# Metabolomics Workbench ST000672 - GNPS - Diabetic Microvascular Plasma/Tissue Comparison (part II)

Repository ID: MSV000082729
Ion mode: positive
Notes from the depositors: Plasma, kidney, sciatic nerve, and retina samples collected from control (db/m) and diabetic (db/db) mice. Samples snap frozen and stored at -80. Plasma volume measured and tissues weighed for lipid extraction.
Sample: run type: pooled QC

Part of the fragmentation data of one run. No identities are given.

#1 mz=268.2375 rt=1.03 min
m/z 98.986 74, 126.093 23, 143.154 94, 152.104 31, 191.149 26, 209.167 41, 212.118 31, 251.179 26, 251.196 20, 268.241 100

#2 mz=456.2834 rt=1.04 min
m/z 59.063 74, 60.068 11, 83.083 4, 88.114 59, 143.154 4, 263.129 64, 358.950 8, 396.075 9, 397.204 100

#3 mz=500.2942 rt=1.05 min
m/z 131.086 4, 145.106 4, 173.131 4, 201.167 7, 267.209 7, 285.214 7, 328.267 13, 359.261 100, 374.975 4, 482.268 44

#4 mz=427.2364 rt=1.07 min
m/z 59.063 43, 97.102 5, 101.112 2, 427.236 100

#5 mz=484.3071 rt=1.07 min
m/z 88.113 71, 263.127 9, 386.966 20, 388.992 3, 389.016 3, 397.199 11, 397.222 3, 402.984 3, 467.352 3, 484.303 100

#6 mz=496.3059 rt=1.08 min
m/z 83.088 3, 100.114 27, 119.088 5, 184.072 3, 263.129 31, 326.967 4, 344.977 2, 397.201 34, 478.318 1, 496.309 100

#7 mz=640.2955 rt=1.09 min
m/z 104.108 7, 244.265 24, 341.177 10, 461.174 4, 477.169 9, 521.207 11, 524.244 15, 524.254 4, 580.268 41, 640.296 100

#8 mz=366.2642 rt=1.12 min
m/z 88.078 3, 88.114 100, 100.114 4, 223.138 3, 279.093 27, 349.295 5, 366.268 46

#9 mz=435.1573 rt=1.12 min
m/z 269.983 11, 328.974 10, 352.221 4, 435.158 100

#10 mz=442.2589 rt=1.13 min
m/z 102.128 3, 119.086 13, 133.068 5, 135.078 5, 171.122 4, 263.128 58, 397.199 100, 442.260 51

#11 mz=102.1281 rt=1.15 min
m/z 58.069 3, 60.048 40, 60.084 27, 74.098 1, 102.130 100

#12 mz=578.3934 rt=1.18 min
m/z 184.074 32, 502.328 5, 520.339 100, 578.395 14

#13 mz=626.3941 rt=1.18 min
m/z 184.073 13, 550.328 5, 568.339 100, 626.393 11

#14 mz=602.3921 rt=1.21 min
m/z 184.073 17, 526.330 5, 544.341 100, 602.395 13

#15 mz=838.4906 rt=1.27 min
m/z 507.246 21, 542.323 62, 543.317 42, 544.345 46, 566.305 22, 566.333 48, 567.319 34, 568.337 89, 590.324 100, 591.337 25

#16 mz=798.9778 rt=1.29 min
m/z 104.108 6, 198.096 1, 337.264 1, 502.326 2, 520.351 3, 539.306 8, 539.325 2, 553.155 1, 682.276 1, 798.980 100

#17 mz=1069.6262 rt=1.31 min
m/z 520.341 4, 526.336 3, 542.323 6, 543.329 5, 544.339 92, 568.340 37, 1069.634 100

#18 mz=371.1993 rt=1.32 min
m/z 73.047 3, 147.119 3, 159.021 19, 215.086 10, 250.973 3, 266.999 18, 268.978 2, 281.051 2, 355.071 25, 371.199 100

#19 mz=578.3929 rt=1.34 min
m/z 184.074 12, 502.330 7, 520.340 100, 578.392 12

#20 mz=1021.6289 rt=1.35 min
m/z 502.329 3, 520.340 100, 544.338 12, 1021.624 45

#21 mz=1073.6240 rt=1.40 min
m/z 483.246 4, 520.342 7, 542.326 22, 544.335 6, 566.323 8, 570.351 4, 1015.685 5, 1061.658 19, 1062.675 10, 1073.637 100

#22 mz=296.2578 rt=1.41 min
m/z 149.023 22, 166.007 11, 184.020 4, 195.066 3, 205.086 3, 236.144 3, 279.158 11, 279.228 7, 279.239 3, 296.262 100

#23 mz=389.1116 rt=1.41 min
m/z 149.046 22, 167.056 13, 191.006 14, 207.032 100, 223.066 98, 281.053 88, 297.084 45, 326.967 17, 355.071 16, 371.104 15

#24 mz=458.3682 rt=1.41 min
m/z 89.061 5, 121.066 10, 133.087 9, 165.092 11, 209.119 7, 247.207 8, 291.233 10, 315.182 62, 441.324 100

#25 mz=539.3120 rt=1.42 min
m/z 104.107 8, 162.949 3, 184.076 2, 240.105 7, 319.195 5, 391.146 4, 443.186 3, 455.187 11, 502.333 15, 539.315 100

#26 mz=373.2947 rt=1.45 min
m/z 119.085 24, 120.090 17, 252.950 25, 252.985 14, 263.239 15, 268.980 100, 270.995 18, 312.948 43, 326.967 30, 355.294 21

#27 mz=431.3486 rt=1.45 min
m/z 59.063 40, 252.952 7, 271.213 7, 292.147 7, 293.203 6, 311.202 8, 349.181 26, 413.304 11, 414.227 9, 431.351 100

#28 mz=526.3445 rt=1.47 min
m/z 104.109 3, 328.967 4, 337.269 3, 385.274 25, 386.969 24, 423.245 4, 467.275 33, 483.244 4, 508.286 9, 526.346 100

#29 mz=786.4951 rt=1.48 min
m/z 104.107 3, 184.072 7, 518.303 3, 519.326 2, 534.312 4, 543.332 2, 558.279 4, 568.346 4, 726.297 8, 786.496 100

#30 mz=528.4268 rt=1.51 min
m/z 88.114 28, 161.133 4, 339.284 5, 356.298 13, 387.289 100, 388.973 4, 469.288 7, 485.257 4, 510.299 58, 528.425 64

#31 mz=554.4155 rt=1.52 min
m/z 184.074 19, 478.330 7, 496.341 100

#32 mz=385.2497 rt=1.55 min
m/z 59.063 71, 88.111 3, 264.955 2, 270.988 2, 308.164 3, 385.247 100

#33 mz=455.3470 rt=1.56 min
m/z 59.063 20, 283.282 7, 313.275 14, 314.279 98, 360.012 6, 367.206 6, 373.210 9, 394.252 17, 437.284 26, 455.346 100

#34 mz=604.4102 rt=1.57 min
m/z 184.074 11, 305.248 3, 528.346 6, 546.353 100, 587.417 10

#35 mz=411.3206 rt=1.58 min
m/z 59.062 23, 252.981 5, 293.182 42, 313.974 4, 313.984 1, 351.221 34, 393.151 2, 411.324 100

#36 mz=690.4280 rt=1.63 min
m/z 104.107 14, 184.076 7, 262.076 7, 459.247 10, 478.260 7, 518.316 15, 526.306 100, 526.808 35, 577.160 12, 690.423 76

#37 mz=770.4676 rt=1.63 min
m/z 104.108 6, 184.072 6, 417.018 3, 478.326 6, 493.244 3, 496.344 22, 518.332 3, 549.274 3, 717.271 3, 770.468 100

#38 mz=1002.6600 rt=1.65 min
m/z 459.249 1, 478.330 1, 496.342 10, 510.356 2, 518.323 5, 754.991 2, 910.551 1, 991.668 30, 992.680 6, 1002.657 100

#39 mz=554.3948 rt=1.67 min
m/z 184.074 14, 478.330 8, 496.342 100, 554.395 12

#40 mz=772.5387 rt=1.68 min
m/z 104.106 8, 184.075 5, 459.253 9, 460.253 9, 497.343 5, 518.322 100, 522.355 5, 528.374 4, 544.336 9, 772.529 89

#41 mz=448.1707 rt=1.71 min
m/z 252.948 5, 268.979 100, 286.990 24, 326.963 5, 329.038 11, 371.086 15, 389.098 4, 431.143 16, 448.166 10

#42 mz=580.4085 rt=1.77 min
m/z 184.074 13, 504.344 8, 522.357 100, 580.410 15

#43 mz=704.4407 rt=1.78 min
m/z 104.107 7, 401.202 7, 552.322 68, 552.833 17, 560.304 20, 564.306 13, 642.311 11, 662.247 9, 687.490 9, 704.436 100

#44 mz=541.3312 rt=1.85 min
m/z 104.108 8, 184.074 4, 321.209 3, 339.290 3, 457.209 4, 481.177 3, 504.282 3, 504.346 15, 511.792 4, 541.332 100

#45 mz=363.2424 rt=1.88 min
m/z 153.078 7, 251.042 5, 251.053 16, 263.098 5, 285.942 4, 303.216 100, 304.210 6, 326.967 8

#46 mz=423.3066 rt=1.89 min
m/z 303.218 42, 319.186 6, 327.953 1, 363.238 8, 363.275 4, 423.311 100

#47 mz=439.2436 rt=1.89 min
m/z 319.196 100, 379.218 19

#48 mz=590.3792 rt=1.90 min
m/z 104.108 3, 184.073 15, 450.976 2, 473.263 4, 531.249 11, 532.334 10, 572.343 1, 572.377 6, 573.401 3, 590.382 100

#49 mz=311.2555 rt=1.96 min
m/z 161.093 2, 175.112 3, 195.174 3, 221.115 8, 247.212 3, 252.988 6, 293.224 9, 294.186 4, 294.209 9, 311.257 100

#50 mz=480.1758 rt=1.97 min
m/z 149.045 10, 207.032 46, 223.064 68, 266.999 12, 281.052 100, 297.084 42, 355.072 32, 371.103 36, 445.123 14, 463.131 35

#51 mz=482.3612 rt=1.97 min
m/z 207.032 11, 223.064 14, 225.062 18, 281.052 16, 283.050 32, 299.084 15, 357.071 13, 373.101 15, 465.131 23, 482.363 100

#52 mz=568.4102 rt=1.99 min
m/z 184.074 13, 492.345 7, 510.358 100, 568.411 13

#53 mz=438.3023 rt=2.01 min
m/z 239.151 7, 266.273 3, 266.290 20, 284.296 14, 319.196 4, 401.020 4, 420.286 12, 421.262 8, 421.354 8, 438.297 100

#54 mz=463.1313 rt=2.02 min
m/z 149.044 11, 191.004 7, 207.033 53, 223.064 54, 265.019 12, 266.998 14, 281.052 100, 297.084 35, 355.070 33, 371.101 28

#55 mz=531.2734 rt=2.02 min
m/z 119.086 41, 133.063 11, 235.147 6, 263.127 5, 270.980 2, 307.117 5, 397.203 6, 411.186 6, 471.050 2, 531.274 100

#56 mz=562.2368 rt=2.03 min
m/z 55.059 1, 83.088 3, 100.112 34, 326.973 4, 395.202 1, 502.086 11, 562.236 100

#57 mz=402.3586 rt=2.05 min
m/z 192.979 4, 236.953 11, 252.983 100, 255.002 3, 268.980 7, 283.264 53, 323.060 8, 325.078 38, 367.126 11, 402.358 60

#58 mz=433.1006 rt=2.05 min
m/z 184.072 6, 240.102 5, 312.994 21, 326.968 100, 370.926 3, 372.947 4, 386.961 6, 386.977 14, 402.764 4, 433.101 8

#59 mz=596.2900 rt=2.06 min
m/z 88.114 29, 326.983 3, 372.989 3, 386.969 12, 400.983 7, 454.200 5, 461.960 3, 519.127 3, 534.294 2, 596.290 100

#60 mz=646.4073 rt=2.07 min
m/z 115.090 9, 116.143 5, 133.083 5, 138.100 6, 184.073 51, 462.962 27, 586.238 15, 586.252 19, 629.454 16, 646.414 100

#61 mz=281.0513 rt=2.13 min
m/z 73.049 4, 191.002 7, 205.014 6, 207.034 3, 248.990 26, 252.944 4, 252.982 2, 265.021 18, 265.042 2, 281.052 100

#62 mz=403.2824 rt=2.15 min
m/z 252.984 45, 253.985 41, 311.228 32, 326.070 26, 328.955 44, 328.971 26, 343.003 26, 343.057 27, 345.211 100, 386.931 43

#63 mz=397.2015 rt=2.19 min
m/z 119.088 25, 263.121 14, 288.233 11, 295.193 33, 296.198 100, 315.157 10, 337.244 7, 356.222 33, 380.288 16, 397.207 46

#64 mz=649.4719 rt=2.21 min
m/z 319.194 65, 393.231 19, 589.400 3, 649.472 100

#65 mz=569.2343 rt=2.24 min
m/z 184.076 10, 387.966 10, 389.983 1, 510.333 3, 511.371 8, 569.235 100

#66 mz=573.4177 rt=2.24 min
m/z 373.957 14, 386.970 11, 387.972 22, 433.000 6, 433.993 25, 447.972 5, 453.186 42, 471.195 7, 538.122 6, 573.419 100

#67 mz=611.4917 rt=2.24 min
m/z 184.073 16, 295.194 100, 506.362 4, 524.373 60, 551.436 67

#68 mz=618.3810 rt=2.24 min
m/z 88.075 2, 88.113 14, 321.209 4, 433.991 2, 446.952 3, 460.959 2, 462.949 3, 481.026 2, 558.439 8, 618.382 100

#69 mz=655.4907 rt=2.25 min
m/z 279.220 6, 301.078 5, 301.212 100, 377.266 72, 399.244 10, 524.386 7, 535.459 21, 595.493 10, 595.523 11, 655.490 75

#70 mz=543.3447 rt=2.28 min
m/z 100.112 4, 104.106 6, 240.101 4, 268.982 5, 341.083 6, 375.984 7, 395.176 12, 484.246 5, 506.366 9, 543.346 100

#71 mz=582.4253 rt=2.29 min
m/z 184.073 21, 506.363 6, 524.370 100, 582.425 12

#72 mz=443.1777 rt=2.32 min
m/z 252.944 19, 252.982 28, 254.966 9, 268.980 100, 270.993 8, 280.955 8, 323.064 9, 323.219 12, 341.073 19, 383.122 52

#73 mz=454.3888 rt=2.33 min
m/z 100.114 62, 314.950 25, 319.195 25, 320.198 86, 336.185 22, 374.993 38, 394.241 28, 395.231 24, 413.268 59, 454.394 100

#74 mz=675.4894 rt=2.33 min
m/z 184.075 2, 319.196 35, 321.210 3, 375.228 1, 377.274 2, 393.235 13, 673.349 2, 675.489 100

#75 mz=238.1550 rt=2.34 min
m/z 67.028 9, 84.083 20, 112.057 9, 137.069 14, 154.100 13, 155.075 7, 196.116 7, 196.146 23, 221.154 10, 238.157 100

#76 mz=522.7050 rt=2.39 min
m/z 86.098 18, 125.005 14, 184.075 100, 459.203 9, 459.225 9, 477.234 9, 491.796 18, 500.807 23, 504.350 48, 506.359 18

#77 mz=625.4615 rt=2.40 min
m/z 104.108 4, 184.074 11, 506.359 6, 524.374 100, 525.376 24, 526.365 4, 526.387 8

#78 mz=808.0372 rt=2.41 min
m/z 487.284 26, 546.352 100, 547.358 10, 808.036 19

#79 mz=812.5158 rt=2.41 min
m/z 104.108 8, 184.075 5, 471.320 4, 506.362 11, 524.375 28, 525.379 3, 529.367 4, 530.382 53, 577.278 4, 812.515 100

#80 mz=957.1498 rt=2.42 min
m/z 104.108 10, 487.289 16, 546.356 66, 547.351 8, 816.021 21, 816.526 10, 901.484 6, 954.109 5, 954.597 4, 957.151 100

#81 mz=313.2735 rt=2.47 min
m/z 71.089 4, 73.049 7, 91.055 40, 149.025 51, 205.084 14, 252.947 7, 268.980 10, 270.966 4, 310.970 14, 313.275 100

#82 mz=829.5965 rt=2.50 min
m/z 487.258 6, 488.284 4, 546.353 42, 547.356 50, 623.947 3, 646.483 9, 709.520 4, 770.485 13, 811.518 4, 829.602 100

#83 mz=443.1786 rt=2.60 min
m/z 111.118 15, 252.948 13, 252.985 35, 254.963 10, 254.992 8, 268.979 100, 270.995 33, 273.013 8, 315.056 37, 443.179 13

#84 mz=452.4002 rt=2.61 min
m/z 239.147 22, 312.951 49, 312.988 61, 372.986 31, 373.003 20, 386.972 47, 417.312 19, 417.345 22, 435.373 100, 452.400 81

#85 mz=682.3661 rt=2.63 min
m/z 337.023 1, 525.176 3, 581.243 12, 637.307 20, 682.363 100

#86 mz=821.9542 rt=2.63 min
m/z 525.180 3, 581.243 15, 637.305 81, 638.304 9, 654.333 17, 656.809 16, 657.312 6, 659.287 100, 660.292 11

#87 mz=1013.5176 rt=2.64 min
m/z 581.245 13, 637.304 100, 638.308 13, 654.334 20, 655.328 4, 659.292 4, 736.408 88, 737.412 12, 974.931 3, 1013.517 23

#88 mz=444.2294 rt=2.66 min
m/z 252.983 24, 253.983 60, 268.977 34, 269.979 90, 271.994 37, 310.166 51, 313.272 31, 316.052 42, 426.217 29, 444.228 100

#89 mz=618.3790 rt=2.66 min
m/z 88.114 31, 337.291 4, 446.962 7, 448.928 19, 464.940 5, 489.286 8, 618.384 100

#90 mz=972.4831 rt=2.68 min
m/z 581.242 17, 637.306 100, 638.310 14, 654.333 26, 655.334 4, 972.479 14

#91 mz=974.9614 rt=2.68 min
m/z 581.244 19, 637.304 100, 638.309 18, 639.315 4, 643.314 5, 644.314 7, 654.336 17, 659.287 79, 660.293 10, 974.960 40

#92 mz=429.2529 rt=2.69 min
m/z 295.195 100, 312.988 4, 313.204 4, 314.985 5, 326.967 6, 369.234 11, 429.254 80

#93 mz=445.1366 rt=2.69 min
m/z 253.992 13, 269.980 12, 270.975 18, 310.967 16, 311.171 11, 312.987 100, 314.272 20, 383.061 11, 383.077 12, 385.082 17

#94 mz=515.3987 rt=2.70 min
m/z 231.135 10, 295.196 34, 321.211 34, 350.259 99, 350.757 19, 377.987 10, 387.247 20, 395.251 27, 455.276 47, 515.400 100

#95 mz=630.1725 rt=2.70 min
m/z 281.053 28, 355.069 49, 386.963 24, 432.916 27, 432.996 17, 446.972 100, 460.953 46, 492.994 21, 506.980 21, 531.283 32

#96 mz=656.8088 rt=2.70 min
m/z 471.121 6, 527.188 9, 581.250 7, 582.251 17, 583.248 48, 584.254 8, 637.305 34, 639.315 100, 640.319 48, 656.811 7

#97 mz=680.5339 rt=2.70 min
m/z 313.275 29, 314.279 41, 315.281 28, 331.285 44, 332.288 41, 333.294 37, 349.314 32, 350.259 100, 515.396 87, 515.902 24

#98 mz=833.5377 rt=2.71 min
m/z 503.271 40, 503.776 9, 637.308 6, 638.306 13, 668.411 100, 668.912 21, 743.335 10, 797.473 8, 817.372 20, 833.531 16

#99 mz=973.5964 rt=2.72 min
m/z 337.295 12, 637.305 7, 638.307 6, 639.323 1, 643.317 34, 654.332 1, 661.327 2, 973.597 100

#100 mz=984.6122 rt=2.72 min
m/z 581.245 10, 637.307 100, 654.333 62, 984.622 9
